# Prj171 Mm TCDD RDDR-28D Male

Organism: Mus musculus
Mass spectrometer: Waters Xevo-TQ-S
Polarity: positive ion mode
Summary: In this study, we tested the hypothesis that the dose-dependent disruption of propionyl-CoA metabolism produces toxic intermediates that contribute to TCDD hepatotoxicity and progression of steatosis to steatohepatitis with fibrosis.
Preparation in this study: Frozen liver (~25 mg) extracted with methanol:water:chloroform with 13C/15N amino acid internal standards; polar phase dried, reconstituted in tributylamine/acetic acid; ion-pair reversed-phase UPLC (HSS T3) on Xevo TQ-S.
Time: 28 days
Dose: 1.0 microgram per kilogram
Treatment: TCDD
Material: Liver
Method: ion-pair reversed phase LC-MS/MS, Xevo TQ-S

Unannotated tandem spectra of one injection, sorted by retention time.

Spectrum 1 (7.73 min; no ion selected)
[150.1000, 100]
[156.1000, 51]
[194.0000, 9]
[208.0000, 8]

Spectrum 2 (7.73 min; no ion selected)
[150.1000, 100]
[156.1000, 48]
[194.0000, 7]
[208.0000, 5]

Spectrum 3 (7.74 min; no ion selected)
[150.1000, 100]
[156.1000, 58]
[208.0000, 9]
[194.0000, 7]

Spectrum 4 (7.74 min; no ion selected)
[150.1000, 100]
[156.1000, 64]
[194.0000, 12]
[208.0000, 2]

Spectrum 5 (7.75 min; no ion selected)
[150.1000, 100]
[156.1000, 64]
[194.0000, 21]
[208.0000, 6]

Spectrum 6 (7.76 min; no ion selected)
[150.1000, 100]
[156.1000, 67]
[194.0000, 20]
[208.0000, 11]

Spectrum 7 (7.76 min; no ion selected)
[150.1000, 100]
[156.1000, 85]
[194.0000, 19]
[208.0000, 3]

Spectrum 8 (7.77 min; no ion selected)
[150.1000, 100]
[156.1000, 72]
[194.0000, 5]
[208.0000, 5]

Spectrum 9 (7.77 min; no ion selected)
[150.1000, 100]
[156.1000, 64]
[194.0000, 13]
[208.0000, 5]

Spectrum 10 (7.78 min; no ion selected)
[150.1000, 100]
[156.1000, 70]
[194.0000, 6]
[208.0000, 5]

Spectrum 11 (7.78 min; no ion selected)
[150.1000, 100]
[156.1000, 78]
[194.0000, 15]
[208.0000, 4]

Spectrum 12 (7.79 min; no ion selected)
[150.1000, 100]
[156.1000, 74]
[194.0000, 17]
[208.0000, 3]
